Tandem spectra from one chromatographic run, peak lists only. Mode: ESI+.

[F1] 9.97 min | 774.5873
mass/charge	rel. int.
774.5893	100
758.5917	77
759.5947	25
498.3802	24
631.5634	20
632.5642	10
496.3642	9
299.0554	8
512.3587	8
499.3755	6
513.3588	5
497.3670	4
323.3172	4
772.5800	4
577.5079	4
478.3468	4
480.3775	3
236.1521	3
261.2604	3
719.5047	3
184.0779	3
593.4474	3
293.2115	3
481.3716	3
601.5143	3
205.0928	2
717.4322	2
599.5076	2

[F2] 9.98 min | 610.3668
mass/charge	rel. int.
439.2037	100
495.2697	40
383.1394	32
440.2069	28
384.1479	7
313.2750	6
441.2194	6
496.2623	6
497.2801	5
411.2331	5
191.1105	5
383.1862	4
607.5851	4
442.2113	4
270.2808	4
363.1745	4
327.0747	4
299.0779	4
258.2438	4
608.6078	3
380.3158	3
299.1792	3
328.0857	3
339.2841	3
340.2648	3
542.3710	3
608.4360	3
344.9800	3

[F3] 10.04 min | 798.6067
mass/charge	rel. int.
798.6052	100
767.5790	33
766.5864	32
474.3790	22
768.5880	18
305.1462	13
313.2697	13
525.3706	12
711.5198	10
619.4700	10
184.0710	10
746.5411	9
666.4904	9
526.3754	9
551.5007	9
642.4819	8
796.5739	8
311.1102	8
269.2035	8
239.0935	7
267.0875	7
481.3067	7
353.2253	7
432.2772	7
293.1022	7
711.0928	6
291.9235	6
794.5958	6

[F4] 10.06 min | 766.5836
mass/charge	rel. int.
766.5859	100
748.5690	25
577.5177	22
474.3791	20
213.1098	17
469.3523	14
495.3672	12
705.5495	12
764.5364	9
470.3594	9
493.3676	9
337.2719	9
763.5054	9
528.3597	8
578.5228	7
573.4837	7
579.5324	7
247.2406	7
661.5024	6
750.5755	6
733.5879	6
475.3800	6
311.2583	6
749.5630	6
529.3494	5
510.3370	5
587.4891	4
666.4897	4

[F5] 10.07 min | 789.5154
mass/charge	rel. int.
789.5126	100
535.2881	20
787.5475	18
785.5890	17
727.5289	11
786.6122	9
493.3547	7
617.5117	7
337.2740	6
574.4910	5
465.3691	5
618.5097	5
509.4082	5
311.2531	5
604.5316	4
705.5419	4
787.6844	4
213.1097	4
701.4908	4
491.3605	4
509.2610	4
603.5330	4
264.2494	4
692.5087	4
714.5106	4
195.0014	4
286.2512	4
437.2966	4

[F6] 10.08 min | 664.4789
mass/charge	rel. int.
664.4803	100
552.3530	70
662.4922	42
553.3632	21
661.4686	16
227.2013	15
260.1313	14
440.2258	13
548.3893	13
452.3109	12
306.1381	11
492.3331	11
380.2100	11
647.4346	10
215.1914	10
306.2734	10
497.2494	10
339.2905	9
508.3650	9
436.2798	9
307.1354	8
550.3743	8
298.2605	8
495.2644	8
327.1343	8
495.4051	8
424.4092	8
280.1557	8

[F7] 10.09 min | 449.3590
mass/charge	rel. int.
449.3566	100
337.2470	21
227.0908	13
434.4388	11
338.2427	10
433.3328	10
395.8905	9
224.0170	9
447.3088	8
407.2167	7
326.3361	7
218.1513	5
328.2626	4

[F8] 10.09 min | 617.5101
mass/charge	rel. int.
617.5079	100
450.2317	21
615.5637	16
239.2397	16
248.1651	15
221.1849	14
263.2411	14
614.5385	14
214.9927	13
171.1144	13
179.1452	12
448.2298	12
186.1601	11
473.2003	11
348.3189	11
350.3694	11
320.2305	11
373.2280	11
340.3040	10
331.1869	10
474.3101	10
217.1527	10
580.5593	9
200.1621	9
214.0045	9
519.3918	9
250.2781	9
194.1265	8

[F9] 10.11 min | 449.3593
mass/charge	rel. int.
449.3629	100
337.2371	18
338.2815	13
260.2622	13
338.2417	11
429.3376	11
205.1418	10
296.0135	10
187.0331	10
392.1837	9
447.2940	8
446.4569	7
225.0474	6
431.2866	6
306.9388	6
193.1573	5
447.3730	5
444.3748	4

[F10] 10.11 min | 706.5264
mass/charge	rel. int.
706.5271	100
594.3995	63
563.5038	58
564.5107	30
482.2792	28
595.4014	21
483.2869	20
299.0599	11
428.2387	10
356.0648	10
592.5478	9
565.5035	8
221.1586	8
464.2609	8
591.5226	8
704.7587	7
227.0499	7
298.1252	7
589.5132	7
370.1490	7
327.1952	7
703.5901	7
329.2740	7
418.2733	7
413.3385	6
524.4872	6
381.2551	6
348.2785	6

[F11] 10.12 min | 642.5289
mass/charge	rel. int.
296.1804	100
313.2751	92
314.1956	73
314.2800	62
573.5018	59
317.2441	47
335.2606	47
507.4041	46
467.3799	41
239.2339	39
351.2551	37
261.2377	34
331.1277	33
277.2187	31
336.2623	30
293.2091	30
575.4863	28
334.1964	26
177.1626	24
339.2915	24
209.1360	24
265.1725	23
289.1845	22
303.1089	22
468.3727	22
184.0590	22
331.2314	22
574.4909	21

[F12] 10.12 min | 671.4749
mass/charge	rel. int.
313.2739	100
669.4713	78
333.2026	61
395.3180	59
573.4849	56
253.1125	53
317.2603	47
187.1533	46
262.2263	46
314.2765	46
574.4915	38
475.0223	37
339.2844	37
499.4557	36
329.0768	34
413.3265	33
207.1362	33
219.1584	33
311.2946	32
305.2487	31
261.2296	30
397.2933	30
239.2399	29
525.4586	29
191.1439	29
385.2937	29
648.9023	29
268.1258	28

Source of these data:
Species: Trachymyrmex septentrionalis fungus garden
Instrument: maXis
Material: fungus garden
Extract: dichloromethane/methanol
Method: C18 reversed phase, ESI, maXis Q-TOF
Title: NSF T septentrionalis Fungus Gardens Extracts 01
